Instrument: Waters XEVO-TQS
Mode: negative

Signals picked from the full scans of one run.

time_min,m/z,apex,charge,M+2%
0.27,325.794,1.1e6,-,-
0.31,232.817,1.4e7,-,-
0.31,232.881,1.2e7,-,-
0.31,232.753,1.2e7,-,-
0.31,232.945,1.1e7,-,-
0.31,233.009,1.1e7,-,-
0.31,234.738,1.1e7,-,-
0.31,234.802,1.0e7,-,-
0.31,233.073,8.5e6,-,-
0.31,233.137,8.5e6,-,-
0.31,168.972,8.2e6,-,-
0.31,233.201,6.9e6,-,-
0.31,235.186,6.8e6,-,-
0.31,169.036,6.3e6,-,-
0.31,168.716,5.9e6,-,-
0.31,168.524,5.5e6,-,-
0.31,169.356,4.3e6,-,-
0.31,116.715,2.2e6,-,-
0.31,219.177,2.1e6,-,-
0.31,312.667,1.7e6,-,-
0.31,296.915,1.6e6,-,-
0.31,238.516,1.2e6,-,-
0.34,311.194,2.7e6,-,-
0.34,116.779,2.7e6,-,-
0.34,116.843,2.4e6,-,-
0.34,339.624,2.3e6,-,-
0.34,116.971,2.2e6,-,-
0.34,213.094,2.1e6,-,-
0.34,154.947,1.5e6,-,-
0.34,833.121,1.5e6,-,-
0.34,96.861,1.3e6,-,-
0.41,146.750,2.8e6,-,-
0.41,297.107,1.9e6,-,-
0.41,78.801,1.0e6,-,-
0.44,146.942,2.6e6,-,-
0.44,844.196,1.6e6,-,-
0.44,339.752,1.3e6,-,-
0.48,283.084,2.7e6,-,-
0.48,194.459,2.1e6,-,-
0.48,173.455,1.4e6,-,-
